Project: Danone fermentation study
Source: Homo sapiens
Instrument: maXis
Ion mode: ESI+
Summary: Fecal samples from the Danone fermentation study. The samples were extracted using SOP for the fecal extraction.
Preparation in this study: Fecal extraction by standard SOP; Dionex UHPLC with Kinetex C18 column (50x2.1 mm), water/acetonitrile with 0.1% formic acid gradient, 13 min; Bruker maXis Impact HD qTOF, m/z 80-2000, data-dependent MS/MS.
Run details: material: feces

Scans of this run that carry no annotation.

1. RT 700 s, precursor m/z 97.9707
87.0051:362 90.9460:169 96.0106:999

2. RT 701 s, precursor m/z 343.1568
105.0331:233 162.8634:33 163.0759:999 164.0794:182 237.8581:30 283.2664:30 300.8853:44 314.8794:33 337.0094:40

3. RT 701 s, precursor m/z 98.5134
87.0047:999 96.0108:636

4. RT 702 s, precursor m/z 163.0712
105.0327:999 106.0513:174 117.9723:107 135.0460:125 139.9832:134 145.0670:76 145.9624:107

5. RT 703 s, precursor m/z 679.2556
149.0566:118 306.8285:103 337.1005:630 339.1007:85 365.1339:999 366.1364:151 367.1563:97 433.8544:94 452.4880:82 457.2703:85 482.8932:109 524.9000:94 564.7305:103 634.7186:103

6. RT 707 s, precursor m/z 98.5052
80.9738:112 87.0041:999 95.0132:237 96.0079:144

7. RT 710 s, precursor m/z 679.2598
139.1100:59 149.0626:84 271.0830:68 281.1408:68 337.1040:575 365.0279:57 365.0907:63 365.1360:999 366.0821:57 366.1342:227 367.1464:63 572.7006:61 579.7087:65 652.0482:68

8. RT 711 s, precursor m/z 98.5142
77.9985:183 87.0037:999 90.9488:197 92.9477:302 96.0087:675

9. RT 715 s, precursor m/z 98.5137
80.9772:105 86.8906:90 87.0045:999 87.0388:81 90.9476:114 96.0080:709

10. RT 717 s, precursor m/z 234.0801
97.9923:299 105.0340:402 161.9675:340 163.1067:402 173.0305:278 188.9252:597 197.1216:227 203.0271:237 204.9709:268 209.9477:546 211.9398:999 217.0219:350 219.0134:268 234.0836:896

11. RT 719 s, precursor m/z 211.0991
105.0339:544 106.0362:72 149.0605:999 150.0610:149 151.1140:57 165.9851:52 170.9119:35 182.1475:40 188.9208:68 193.9330:99 200.9142:43 206.9205:53 209.1324:33

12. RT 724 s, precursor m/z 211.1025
89.0561:53 105.0320:375 149.0606:999 152.0730:32 172.9578:40 186.9714:117 191.9209:36 193.9289:105 209.0638:49

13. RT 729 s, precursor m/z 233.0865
105.0352:999 123.9750:406 145.0018:406 146.9658:319 151.9240:296 156.9916:362 164.0765:351 170.8956:285 179.1810:329 187.9295:329 188.9112:319 209.0688:955 211.9410:516 215.0250:439

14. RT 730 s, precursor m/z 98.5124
86.9453:155 87.0034:999 90.9462:176 96.0104:896

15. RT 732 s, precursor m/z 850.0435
105.0330:54 149.0632:58 164.9609:48 471.9582:47 544.9623:46 583.9726:69 675.9815:88 681.3238:47 807.7847:71 807.8464:60 807.9985:999 808.9932:128 809.9962:67 850.0427:260

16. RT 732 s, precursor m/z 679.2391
324.8371:65 337.1027:482 338.1114:148 365.1371:999 366.1442:219 379.7899:48 464.9962:49 465.9359:48 492.2832:60 499.7671:53 555.0079:49 577.4177:51 618.9905:49 652.7575:53

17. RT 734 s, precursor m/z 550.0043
212.9161:67 233.0768:138 268.9272:73 337.1045:999 338.1055:123 339.1059:107 469.0506:81 471.0065:65 526.9948:640 527.9730:82 527.9997:86 529.0009:84 536.9871:71 538.0035:144

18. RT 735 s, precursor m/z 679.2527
133.8973:57 192.9663:51 337.1069:946 338.1089:231 365.1346:999 366.1358:161 366.7666:57 377.9590:59 391.7509:67 523.8117:59 532.9459:57 548.4564:63 555.5748:57 653.7321:72

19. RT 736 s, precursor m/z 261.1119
97.0631:61 99.1155:71 139.1122:77 173.0096:55 173.0599:65 188.9313:68 214.9305:166 216.9490:83 221.0771:80 233.9351:58 237.9396:55 239.0295:86 254.9450:105 261.1083:999

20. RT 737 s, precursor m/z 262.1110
105.0328:766 131.0258:666 143.1072:633 148.9893:699 199.0390:699 199.8892:599 234.9471:733 238.9290:999 239.0062:666 248.0830:666 256.9427:832

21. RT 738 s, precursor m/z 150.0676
77.0388:260 105.0325:999 106.0340:198 128.0152:91 139.9827:74 150.0657:970

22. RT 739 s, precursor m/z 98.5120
77.0002:198 80.9715:164 86.9295:164 87.0019:999 87.1079:190 90.9458:172 95.0071:276 96.0074:551

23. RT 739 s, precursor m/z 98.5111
86.0014:54 86.9739:43 87.0047:640 90.9463:70 96.0090:999

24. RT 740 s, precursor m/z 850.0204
299.9256:72 331.9835:30 431.9389:41 563.9523:37 655.9834:50 675.9803:86 695.9872:36 790.0286:37 808.0031:999 809.0047:149

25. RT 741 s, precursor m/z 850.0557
236.9569:55 245.9500:55 247.9317:98 388.9938:65 459.9167:58 543.9628:87 563.9724:74 583.9667:103 675.9855:159 688.9328:55 691.4026:92 698.3104:82 808.0023:999 809.0091:139

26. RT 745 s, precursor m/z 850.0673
248.9230:39 290.9001:40 339.9314:49 391.9294:48 471.9567:65 557.7645:42 563.9677:62 675.9909:266 735.6061:45 768.1852:42 807.8921:67 808.0013:999 808.9985:88 850.0550:296

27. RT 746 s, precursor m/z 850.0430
135.8758:82 245.9354:150 299.1334:75 299.9312:97 301.8976:82 431.9579:133 532.8759:87 563.9651:73 675.9843:150 782.3034:73 807.8804:73 808.0021:999 809.0128:437 831.9066:99

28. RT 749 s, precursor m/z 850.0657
276.9755:44 407.0555:41 419.4029:37 451.9481:49 490.7330:37 543.9621:40 544.9649:58 675.9689:101 676.9798:44 696.0139:44 780.9476:42 808.0004:999 808.9980:159 809.9911:42

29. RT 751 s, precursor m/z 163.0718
92.9469:110 105.0328:999 116.9469:98 127.9752:118 133.9722:75 141.9844:90 143.9591:71 151.0564:87 157.0234:228

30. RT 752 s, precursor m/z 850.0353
184.9514:59 227.9256:79 245.9369:141 319.9338:158 521.2927:55 543.9819:72 655.9548:66 675.9814:66 697.1665:66 708.5700:52 759.2248:55 807.9997:999 808.9985:200 850.0456:422

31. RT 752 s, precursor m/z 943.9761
83.0233:67 463.9720:91 471.0751:67 480.9026:67 507.4920:155 588.5245:94 685.9064:91 705.8152:94 729.7783:79 763.7019:67 802.7997:79 813.4660:88 926.2781:76 943.9899:999

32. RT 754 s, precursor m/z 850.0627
254.9733:46 319.9332:74 348.9699:61 355.9470:56 518.8802:53 563.9667:61 586.0693:56 604.7488:64 656.7381:47 675.9790:141 699.3796:49 807.9972:999 808.9996:323 850.0580:261

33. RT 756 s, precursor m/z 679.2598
149.0686:40 283.0302:36 321.2995:47 337.1007:402 338.1122:118 346.7747:61 365.0891:84 365.1363:999 366.1402:174 367.2979:43 480.0360:44 513.2874:41 566.4403:64 612.0355:50

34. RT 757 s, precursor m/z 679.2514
163.0761:102 243.0993:59 250.9084:66 262.8920:64 294.1606:64 337.0661:93 337.1053:999 365.1374:765 366.1461:395 435.9888:70 468.0257:68 563.1951:68 573.9048:77 597.9578:79

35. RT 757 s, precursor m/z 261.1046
129.0539:755 152.9895:414 194.9310:999 197.0185:585 207.0059:390 215.0191:609 220.9118:682 230.0598:512 236.9883:829 240.9334:414 243.1792:707

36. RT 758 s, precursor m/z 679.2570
149.0550:38 177.1431:63 337.1044:417 338.1122:119 365.1360:999 366.1421:240 367.1462:49 453.0927:41 499.3148:45 508.8264:41 524.2521:52 626.9236:41 627.6254:37 637.5443:37

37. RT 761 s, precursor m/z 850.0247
248.9222:35 317.9385:39 348.9724:43 431.9507:80 523.9761:43 563.9396:35 675.9771:85 697.4407:37 722.1135:48 737.7845:38 808.0027:999 809.0040:145 809.9963:42 811.2661:42

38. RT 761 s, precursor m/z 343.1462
99.0817:35 105.0350:280 106.0380:79 163.0737:999 164.0811:109 260.9957:33 272.8550:41 341.0995:34 341.2727:47

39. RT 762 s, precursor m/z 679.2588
137.1228:61 175.1501:50 267.0565:59 285.0353:63 331.9162:56 337.1043:825 338.0201:48 338.1130:126 365.1359:999 366.1476:104 429.7422:65 467.0454:56 505.0159:50 651.2592:63

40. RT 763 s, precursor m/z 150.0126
105.0322:999 106.0364:122 122.0195:46 123.0755:46 132.0031:50 133.0865:69 144.9887:73

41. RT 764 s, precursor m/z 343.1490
105.0347:374 106.0369:68 107.0373:35 149.0563:125 155.9735:47 163.0743:999 164.0802:138 201.0061:39 213.0603:44 244.9481:42 283.0293:51 312.8713:42 331.2186:36 338.9121:39

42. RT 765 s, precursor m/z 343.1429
95.0490:31 105.0353:210 163.0753:999 164.0793:104 283.0245:34

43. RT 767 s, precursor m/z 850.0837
257.9561:52 290.1835:69 297.8904:50 297.9315:52 337.1007:60 411.9396:64 436.9389:53 459.4860:49 523.9446:52 546.8670:56 563.9679:52 675.9803:124 808.0062:999 809.0086:163

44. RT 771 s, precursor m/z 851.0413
245.9337:45 246.9179:58 256.9672:61 319.9399:72 521.0049:42 543.9486:67 563.9521:48 583.9486:71 655.9804:52 807.8250:43 807.9041:114 807.9995:999 809.0071:109 851.0455:51

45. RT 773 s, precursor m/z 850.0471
173.9928:70 317.9347:66 409.9595:66 519.9609:66 543.9627:94 675.9841:217 695.9669:82 730.8811:98 739.1716:76 807.9994:999 808.9990:228 809.0505:72 812.3757:76 850.0486:427

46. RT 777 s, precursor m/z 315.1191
105.0338:100 149.0591:999 150.0623:112

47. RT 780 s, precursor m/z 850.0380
222.9074:59 245.9429:101 320.9242:68 501.8023:61 538.8127:66 570.3322:65 675.9783:80 695.9814:91 730.7623:59 770.8534:65 807.9391:108 808.0037:999 808.9962:226 850.0485:116

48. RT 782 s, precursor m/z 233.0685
118.9245:351 132.9811:333 157.9895:481 160.9065:351 160.9895:925 163.0734:610 173.0618:462 187.9288:629 191.0185:407 197.0062:462 200.0582:518 210.9310:407 215.0226:999 218.0677:462
